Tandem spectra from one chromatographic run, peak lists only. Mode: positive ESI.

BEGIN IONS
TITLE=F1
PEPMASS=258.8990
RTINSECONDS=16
104.9915 8
110.0700 10
111.9810 6
112.8947 10
122.8942 11
122.9248 100
124.9218 26
135.9766 6
169.9827 10
175.1242 8
185.9535 14
187.1631 7
191.0783 8
193.0375 6
198.9708 8
214.0038 24
216.0738 11
257.1233 27
END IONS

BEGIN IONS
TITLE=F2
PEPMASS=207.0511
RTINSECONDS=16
104.1075 100
105.1081 4
120.0061 8
122.9231 21
124.9212 24
144.0018 7
147.1234 8
149.9916 14
184.0212 8
188.0705 6
207.0498 30
END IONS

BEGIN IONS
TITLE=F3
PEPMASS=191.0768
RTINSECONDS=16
102.0937 6
106.9382 5
106.9549 5
122.8933 6
122.9253 100
124.9251 11
124.9979 5
143.9934 5
164.1149 7
174.9995 15
186.7816 10
191.0773 59
END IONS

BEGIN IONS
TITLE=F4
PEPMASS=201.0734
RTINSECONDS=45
77.0206 4
84.0457 7
86.0980 26
98.9751 6
110.0237 6
116.9879 9
140.0041 5
155.9719 11
158.0146 5
158.0910 5
173.1255 6
173.9793 4
175.1197 20
177.9810 5
183.1103 6
195.0201 4
195.9633 5
201.0741 100
END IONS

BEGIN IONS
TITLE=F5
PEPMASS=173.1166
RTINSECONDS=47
84.9668 34
85.0327 21
86.0982 65
99.0452 17
111.0816 18
112.0517 37
120.9956 18
125.9938 22
130.0805 21
130.9908 17
132.9591 24
149.0039 23
155.9746 75
157.1020 27
158.0915 57
161.9625 18
165.1091 23
173.1169 100
END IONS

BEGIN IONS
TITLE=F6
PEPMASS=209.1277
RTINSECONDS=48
84.0469 24
84.0855 16
86.0978 69
107.0739 7
116.0724 15
129.1033 10
130.0863 11
147.1150 9
158.9799 6
173.1264 11
175.1206 63
184.9794 7
185.1095 8
191.0282 15
191.9718 6
197.1247 28
200.1222 100
209.1266 38
END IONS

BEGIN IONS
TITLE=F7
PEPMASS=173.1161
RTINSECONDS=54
86.0986 19
111.9840 14
116.0667 10
120.9964 10
125.9858 17
126.0430 12
126.9701 11
126.9949 10
132.9608 63
139.0747 12
142.9550 12
143.1132 17
149.0031 17
150.9694 41
155.9728 100
162.0076 12
167.0119 28
173.1163 47
END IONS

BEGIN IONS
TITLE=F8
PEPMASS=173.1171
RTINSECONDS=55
84.9617 21
86.0979 54
112.0868 17
116.0680 16
122.0226 12
132.9598 56
139.0690 11
143.1168 19
143.9988 14
147.9626 12
149.9722 17
150.9696 45
155.1232 13
155.9392 14
155.9735 100
157.0950 12
164.0299 11
167.0193 11
END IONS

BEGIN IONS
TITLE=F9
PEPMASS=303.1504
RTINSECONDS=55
86.1003 15
110.0735 100
116.0726 24
156.0789 16
173.1315 14
174.0396 15
175.1195 18
186.0861 16
187.0741 23
189.0878 28
201.1244 19
252.1166 15
257.1375 21
269.1131 22
282.0069 14
285.2820 17
286.1389 19
303.1482 48
END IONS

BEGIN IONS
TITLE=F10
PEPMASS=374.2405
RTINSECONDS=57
84.0844 9
120.0666 9
130.0853 14
143.1161 17
147.0768 20
147.1118 12
171.1083 11
176.9651 9
204.1285 21
217.1153 9
223.1368 9
242.0757 9
258.1455 10
317.2171 17
323.0251 9
329.1292 9
357.1626 16
374.2396 100
END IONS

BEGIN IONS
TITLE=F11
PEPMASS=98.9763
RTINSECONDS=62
87.0000 8
98.9764 100
END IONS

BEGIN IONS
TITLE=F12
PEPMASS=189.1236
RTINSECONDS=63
84.0828 7
86.0976 98
87.1018 15
102.0005 7
104.0571 18
106.0480 7
129.1014 9
130.9997 6
136.0804 7
143.9960 7
147.1090 7
155.0615 10
161.0125 7
162.9766 10
167.0212 7
169.0868 11
170.9950 7
189.1216 100
END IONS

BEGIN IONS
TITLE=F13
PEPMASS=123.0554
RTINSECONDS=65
122.8669 5
123.0561 100
123.0788 7
123.1437 6
END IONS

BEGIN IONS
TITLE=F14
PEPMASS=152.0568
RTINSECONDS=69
98.9782 4
104.0581 5
110.0372 3
117.0495 3
123.0115 4
132.9568 4
135.0311 11
136.0108 4
142.9528 3
152.0552 100
END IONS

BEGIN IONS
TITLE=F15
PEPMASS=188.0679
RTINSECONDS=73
84.0838 8
86.0992 7
99.9759 6
105.0568 6
116.0028 8
116.9844 7
130.0880 10
133.1039 12
135.0027 7
139.0844 7
141.1056 18
141.9578 28
145.9840 9
164.0341 9
170.0551 7
171.1025 9
183.0341 7
188.0668 100
END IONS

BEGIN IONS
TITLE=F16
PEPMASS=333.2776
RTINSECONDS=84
86.0998 13
104.0529 14
119.0869 11
133.0310 11
143.1206 11
161.0945 11
173.1355 19
192.9102 10
216.1068 10
271.1390 10
272.1348 11
275.0155 12
275.1590 10
286.2845 15
316.1068 10
331.1855 18
331.2620 54
333.2757 100
END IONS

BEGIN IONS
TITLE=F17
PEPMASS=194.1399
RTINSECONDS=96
86.0981 100
104.0565 11
115.0581 5
130.0643 8
130.0863 15
132.0809 7
135.0466 19
136.0456 6
142.0939 7
147.1122 11
158.0950 9
159.0866 6
172.1241 20
175.1174 72
176.1209 6
185.1663 7
186.1186 11
194.1380 64
END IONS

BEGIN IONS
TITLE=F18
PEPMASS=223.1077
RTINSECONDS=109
84.0835 7
86.0989 26
116.0701 4
120.0813 100
121.0865 3
127.0890 4
129.1020 12
143.1179 27
147.1115 6
166.0861 99
167.0873 13
171.1125 9
175.1199 9
177.1014 32
201.1215 3
205.0928 5
218.1472 3
223.1065 82
END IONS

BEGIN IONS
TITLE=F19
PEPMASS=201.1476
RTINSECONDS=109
84.0800 5
86.0977 100
98.9762 2
116.0051 2
116.0725 10
129.1011 7
130.0999 2
156.1096 3
158.0921 8
175.1191 47
176.1208 5
177.0081 2
177.1205 5
185.1053 2
191.1186 2
194.1183 3
199.1769 4
201.1470 52
END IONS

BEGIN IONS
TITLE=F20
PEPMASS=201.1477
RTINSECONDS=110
84.0845 3
86.0977 100
87.1009 5
98.9761 3
116.0721 6
138.0871 3
156.1103 3
158.0947 9
175.1171 20
176.0179 4
177.1040 3
183.0668 4
184.1046 3
185.1050 4
188.0718 3
195.0140 3
199.1844 5
201.1495 57
END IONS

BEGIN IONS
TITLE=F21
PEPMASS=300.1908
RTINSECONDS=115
86.0971 30
110.0727 8
116.0700 9
120.0782 7
129.1018 13
143.1177 8
175.1169 9
183.1519 11
185.1646 20
187.1088 100
188.1149 9
201.1200 8
203.1389 15
211.1465 15
212.1446 7
213.1567 19
272.1725 10
300.1903 89
END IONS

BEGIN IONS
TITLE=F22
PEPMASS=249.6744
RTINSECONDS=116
86.0978 100
87.1005 8
112.0858 3
116.0702 4
120.0814 3
140.0836 5
158.0923 6
175.1196 44
176.1238 3
199.1807 100
200.1835 16
211.1483 3
212.1387 3
215.0797 2
227.1748 37
228.1742 6
248.1134 14
248.1494 4
END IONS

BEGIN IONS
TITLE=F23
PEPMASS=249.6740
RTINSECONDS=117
86.0977 100
87.1002 8
116.0710 5
120.0814 3
129.1039 2
140.0823 5
147.1146 2
158.0906 3
159.0942 2
175.1196 40
176.1208 5
185.1015 3
199.1806 96
200.1818 13
227.1758 43
228.1783 5
248.1082 4
END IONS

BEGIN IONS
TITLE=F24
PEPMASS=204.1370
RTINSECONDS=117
80.0618 4
84.0834 15
86.0953 22
87.0314 4
103.0568 5
104.0665 5
120.0808 100
121.0675 6
129.1000 12
130.0894 10
147.1145 35
148.1190 5
171.0593 3
186.1201 3
188.0706 18
189.0697 4
195.1226 4
204.1371 59
END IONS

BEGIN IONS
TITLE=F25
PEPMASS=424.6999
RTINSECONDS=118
84.0808 4
86.0963 4
120.0815 100
121.0847 9
129.1017 8
136.0761 4
175.1192 7
191.1178 24
192.1216 4
219.1132 27
255.1452 12
272.1728 6
288.0861 5
342.8609 5
343.2097 13
359.1192 4
422.7558 5
424.7000 96
END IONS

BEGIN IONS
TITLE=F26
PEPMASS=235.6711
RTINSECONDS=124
84.0825 28
86.0982 100
110.0702 9
111.0752 13
111.9717 10
120.0786 13
129.1037 33
130.0874 12
150.0894 9
174.9730 9
175.1221 17
180.1175 13
187.1478 14
199.1785 48
206.0456 9
215.0562 12
227.1787 25
234.1349 12
END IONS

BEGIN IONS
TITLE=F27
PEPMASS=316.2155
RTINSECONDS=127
86.0982 29
116.0695 15
129.1041 11
147.1153 9
159.0665 8
173.1285 27
176.0922 15
199.1427 14
199.1822 7
201.1242 14
202.1283 5
203.1330 5
216.1233 35
227.1769 10
243.1366 5
314.2060 15
314.6926 5
316.2119 100
END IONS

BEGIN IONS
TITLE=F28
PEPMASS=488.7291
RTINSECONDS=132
120.0813 83
129.0648 5
129.1049 5
175.1182 7
177.1006 5
187.1105 4
255.1481 16
272.1707 8
276.1325 19
343.2084 11
347.1696 13
424.6993 26
425.2080 6
453.2105 6
458.2352 15
479.7224 5
486.2857 6
488.7285 100
END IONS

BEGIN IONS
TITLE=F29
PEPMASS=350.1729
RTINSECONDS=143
84.0819 28
86.0984 75
87.1002 17
104.0559 15
110.0725 32
120.0841 14
129.1028 33
136.0755 24
173.1272 45
185.0956 18
185.1652 18
199.1837 17
201.1240 31
203.1220 16
263.1376 26
348.1519 16
348.2228 18
350.1707 100
END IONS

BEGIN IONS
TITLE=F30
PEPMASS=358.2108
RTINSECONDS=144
86.0979 100
101.0724 17
120.0818 19
129.1024 21
175.1172 16
197.1273 22
201.1218 53
214.1599 15
215.1379 22
217.1539 27
228.1359 42
229.1212 29
242.1512 37
243.1336 36
244.1645 26
309.1653 37
309.6712 29
356.2068 22
END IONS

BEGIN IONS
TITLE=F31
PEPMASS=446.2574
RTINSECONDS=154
86.0977 100
110.0732 19
120.0816 30
129.1038 48
175.1187 16
203.1351 20
215.1381 56
216.1454 14
233.1479 15
240.1364 14
242.1527 57
243.1332 20
443.7524 17
443.7803 19
444.2555 54
444.2714 65
444.7480 25
446.2569 69
END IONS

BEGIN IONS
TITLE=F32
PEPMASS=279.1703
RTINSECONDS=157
86.0976 100
87.0993 6
103.0571 5
109.1021 5
120.0821 21
129.1059 6
149.1324 5
166.0872 25
169.1420 5
189.0754 5
201.0417 5
216.0960 6
234.1492 5
247.0820 14
251.1674 5
262.1570 7
263.7674 6
279.1690 61
END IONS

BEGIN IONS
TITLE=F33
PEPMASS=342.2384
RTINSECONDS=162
86.0970 35
87.1023 5
116.0723 11
120.0795 36
121.0857 7
129.1003 12
166.0925 5
173.1307 5
199.1808 23
211.1445 10
215.1395 7
227.1747 24
228.1752 5
229.1545 100
230.1584 7
231.1628 5
294.8601 5
342.2371 84
END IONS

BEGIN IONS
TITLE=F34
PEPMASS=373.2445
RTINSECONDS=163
84.0830 21
86.0978 100
120.0806 29
131.1180 22
132.1011 48
136.0749 14
175.1238 14
196.1458 34
197.1247 27
214.1573 25
215.1395 35
225.1233 25
242.1488 65
243.1322 36
355.2309 44
356.2225 26
357.2209 15
373.2415 89
END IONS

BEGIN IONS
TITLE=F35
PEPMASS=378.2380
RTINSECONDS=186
86.0987 81
120.0811 98
121.0837 22
129.1007 40
132.1034 30
185.1656 50
201.1325 23
213.1602 63
217.1353 34
219.1455 27
229.1545 89
245.1319 40
247.1509 27
249.1227 24
258.0782 21
265.1573 21
376.2186 100
378.2346 53
END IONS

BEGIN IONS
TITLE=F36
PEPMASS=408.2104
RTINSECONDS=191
86.0976 22
120.0809 100
129.1037 37
132.1054 10
136.0804 13
155.0799 18
207.1150 15
208.1143 12
235.1015 10
275.1178 11
277.1301 12
279.1759 14
294.1798 18
386.4340 9
390.1480 9
406.1948 24
406.2227 18
408.2079 27
END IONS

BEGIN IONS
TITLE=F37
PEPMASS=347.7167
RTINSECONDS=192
84.0844 7
86.0978 100
110.0725 15
111.0768 11
132.1045 45
178.1353 14
203.1363 15
223.1561 28
233.1561 10
251.1503 49
268.1765 8
272.1693 6
282.1658 26
283.1758 9
302.1509 6
329.2106 9
334.1803 9
344.1689 10
END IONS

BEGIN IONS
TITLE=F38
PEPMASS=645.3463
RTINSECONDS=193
86.0963 31
129.1035 17
169.1369 19
187.1039 17
197.1302 23
201.1233 27
215.1479 21
217.1344 17
229.1459 16
245.1246 24
460.2290 19
642.2894 17
642.3455 24
642.3948 31
642.8588 22
643.3152 35
643.3604 38
645.3464 100
END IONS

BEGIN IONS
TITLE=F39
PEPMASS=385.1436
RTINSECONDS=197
86.0967 7
116.0721 12
124.0746 3
126.0558 3
162.0940 4
180.1019 72
181.1032 8
245.1302 4
260.0573 3
273.1216 5
299.2086 4
303.1699 100
304.1741 21
324.1859 2
351.2101 3
383.1759 3
383.2042 3
383.2499 3
END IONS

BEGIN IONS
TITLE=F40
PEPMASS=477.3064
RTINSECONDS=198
86.0976 47
147.1139 5
155.0825 13
199.1801 54
200.1814 6
227.1755 100
228.1781 14
284.1259 27
307.6832 7
331.2329 6
340.2600 39
341.2646 9
364.2205 29
364.7231 12
369.2120 8
397.2120 13
468.2437 5
477.3069 88
END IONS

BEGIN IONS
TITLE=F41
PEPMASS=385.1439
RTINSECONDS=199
116.0703 48
124.0738 22
126.0576 25
129.1112 21
130.0875 20
132.1061 40
138.0915 24
180.1025 100
181.1047 45
205.0960 17
224.1301 19
235.1389 20
245.1283 15
273.1215 22
303.1691 82
304.1769 33
381.2102 19
383.2635 32
END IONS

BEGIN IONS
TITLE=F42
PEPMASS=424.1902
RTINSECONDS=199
86.0980 7
120.0824 6
122.0282 2
124.0771 13
180.1020 100
181.1012 5
196.1341 2
199.1833 3
201.1243 4
297.0952 2
299.1049 2
303.1697 88
304.1729 18
343.1419 2
408.2057 2
421.8888 2
422.1736 4
424.1959 5
END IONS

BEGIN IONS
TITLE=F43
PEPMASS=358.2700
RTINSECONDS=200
86.0970 100
159.0886 6
172.1370 8
183.0931 7
197.1671 8
199.1783 46
199.9130 8
200.1756 12
223.1605 7
226.9500 6
227.1738 79
228.1772 23
245.1879 15
338.2568 8
340.2217 6
356.2306 13
356.2654 15
358.2737 55
END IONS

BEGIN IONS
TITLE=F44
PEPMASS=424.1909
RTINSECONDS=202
84.0476 3
86.0988 5
120.0804 5
124.0764 7
138.0935 2
162.0909 2
175.1213 2
180.1022 64
181.1051 7
227.1764 2
299.1065 2
303.1700 100
304.1729 14
339.2307 2
377.1374 3
422.1733 3
424.1848 6
END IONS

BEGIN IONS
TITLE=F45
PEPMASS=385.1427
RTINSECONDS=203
86.0979 5
116.0688 8
120.0804 11
124.0772 15
129.1018 3
162.0932 3
171.0944 3
180.1020 100
181.1039 7
182.1047 3
187.1139 3
240.1816 3
260.0643 3
303.1714 70
304.1729 10
367.2065 4
369.2465 4
383.2001 9
END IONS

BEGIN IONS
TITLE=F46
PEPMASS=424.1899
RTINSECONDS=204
86.0975 8
120.0667 4
120.0834 4
124.0770 4
180.1014 73
201.1224 5
299.0969 3
299.1424 4
303.1700 100
304.1732 25
305.1744 9
327.1364 10
359.1123 3
418.2579 5
422.1628 10
422.2177 5
422.2644 5
424.1839 31
END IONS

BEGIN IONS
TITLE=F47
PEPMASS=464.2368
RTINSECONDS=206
86.0975 6
120.0816 8
129.1015 4
200.1410 3
201.1246 4
211.1125 3
268.1122 7
283.1378 3
303.1770 4
321.1790 4
349.1758 4
367.1801 10
379.1669 4
383.1679 4
449.2627 3
462.1896 7
462.2378 8
464.2370 100
END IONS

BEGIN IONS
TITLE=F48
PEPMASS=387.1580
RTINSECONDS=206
86.0967 11
120.0803 6
121.0898 3
134.0977 6
138.0893 4
171.1186 4
180.1014 100
181.1067 10
213.1150 4
223.1128 6
257.1500 4
303.1681 4
305.1854 18
306.1931 9
327.1873 3
364.1304 4
368.2084 3
385.2101 3
END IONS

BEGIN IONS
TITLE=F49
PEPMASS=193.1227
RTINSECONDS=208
81.0687 26
120.0797 56
133.0818 37
135.0457 100
135.1158 39
147.1196 61
149.0974 63
150.9362 35
163.0853 53
164.0340 37
165.1316 49
173.0440 40
175.1126 67
176.0704 35
176.1153 51
187.0589 70
191.0942 19
193.1217 75
END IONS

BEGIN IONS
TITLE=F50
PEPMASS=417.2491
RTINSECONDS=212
86.0998 52
120.0817 40
129.1015 64
144.0885 38
159.0927 100
160.0952 56
171.1225 39
179.0419 32
184.0132 32
227.1231 56
286.1561 71
321.1794 41
322.1706 36
363.1701 36
378.1337 32
389.2608 35
399.2017 41
417.2535 98
END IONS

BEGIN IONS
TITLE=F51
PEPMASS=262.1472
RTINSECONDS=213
95.0507 10
121.0524 11
123.1122 10
124.1186 12
130.0484 9
140.1478 12
141.1248 9
165.0320 9
192.0813 10
197.1354 9
215.0813 20
216.1430 10
217.2187 13
218.0272 9
227.0684 16
231.1124 11
251.0746 10
262.1468 100
END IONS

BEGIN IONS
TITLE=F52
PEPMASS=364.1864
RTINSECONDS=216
110.0615 16
114.0571 14
116.0718 13
125.0710 13
183.0780 9
193.1317 17
195.1495 10
207.1145 17
211.0729 6
221.1298 15
223.1469 7
239.1418 16
267.1376 6
292.2057 16
336.1896 100
337.1975 19
347.2303 8
364.1851 97
END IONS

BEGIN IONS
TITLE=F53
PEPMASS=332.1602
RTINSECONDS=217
130.0649 18
139.0745 21
141.0942 17
155.0841 13
157.1037 12
184.0198 13
215.1082 13
226.1044 14
226.1601 12
247.2107 14
263.1129 12
297.1325 12
297.1796 24
314.1544 13
315.1503 12
316.1933 14
325.7016 12
332.1620 100
END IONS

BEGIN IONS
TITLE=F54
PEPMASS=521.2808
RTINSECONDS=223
84.0463 27
84.0820 29
86.0965 89
116.0722 24
129.1022 53
150.0576 46
158.0854 26
173.1302 100
186.0903 32
197.1286 37
201.1214 52
215.1434 34
332.1913 23
358.1584 24
490.3202 22
518.2693 35
518.3252 27
519.2921 36
END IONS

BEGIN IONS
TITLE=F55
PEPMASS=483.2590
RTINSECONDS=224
84.0437 49
86.0995 100
120.0799 93
129.1025 94
136.0786 90
173.1291 70
181.1011 51
187.1093 51
216.1012 59
233.1606 49
245.1298 76
381.1531 43
476.2591 42
477.2542 57
480.2881 59
480.5335 57
480.7880 65
481.2343 54
END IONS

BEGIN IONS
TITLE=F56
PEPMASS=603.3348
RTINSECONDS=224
86.0980 51
120.0838 64
129.1022 43
136.0791 29
159.0795 15
172.7882 16
185.1266 16
187.0723 18
201.1232 27
203.1323 15
226.1216 18
229.1214 27
229.1546 20
244.1671 27
343.1667 23
593.2963 16
601.3548 18
603.3350 100
END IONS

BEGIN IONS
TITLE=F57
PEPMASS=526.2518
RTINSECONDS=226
86.0981 8
104.0537 12
129.1044 4
130.0646 4
133.0325 16
136.0748 4
150.0578 100
151.0623 5
152.0541 6
229.1537 5
243.1330 3
279.2300 14
281.1531 3
375.7031 3
376.2060 3
428.2787 4
483.1638 5
523.2596 3
END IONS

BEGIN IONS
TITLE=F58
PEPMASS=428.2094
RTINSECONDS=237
86.0972 6
100.0244 10
126.0892 4
146.0270 100
161.1317 3
187.0817 4
200.1781 4
204.0713 8
219.1381 4
261.0483 4
267.1679 4
287.1241 4
382.6870 4
410.9294 4
422.7028 4
426.2199 4
426.2536 11
428.2107 59
END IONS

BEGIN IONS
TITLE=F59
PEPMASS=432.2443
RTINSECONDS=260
86.1042 11
137.0987 10
145.0989 8
186.0950 10
197.1157 8
212.1335 8
223.0726 8
226.0722 7
323.1981 10
333.1986 11
351.1827 9
396.2194 16
398.2369 11
414.2279 26
415.1454 8
429.2547 10
430.2236 26
432.2434 100
END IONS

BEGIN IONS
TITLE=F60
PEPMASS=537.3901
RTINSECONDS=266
120.0867 9
136.0755 10
142.9386 8
147.1144 10
211.1386 9
259.1122 9
295.2083 8
320.2474 8
337.2624 12
383.3471 8
425.1738 9
449.1377 9
465.2318 9
483.3614 13
501.3698 24
534.2969 9
535.2692 10
537.3873 100
END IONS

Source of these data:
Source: Mus musculus
MS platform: maXis
Preparation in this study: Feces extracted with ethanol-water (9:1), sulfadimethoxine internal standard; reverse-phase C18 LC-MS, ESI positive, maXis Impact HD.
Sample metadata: strain: C57Bl/6; material: feces; extract: ethanol-water (9:1); time: 11 months; health: NASH, obesity, HCC; antibiotics: none; genotype: wild type; treatment: high-fat diet; method: reverse phase C18, ESI positive, maXis Impact HD
Title: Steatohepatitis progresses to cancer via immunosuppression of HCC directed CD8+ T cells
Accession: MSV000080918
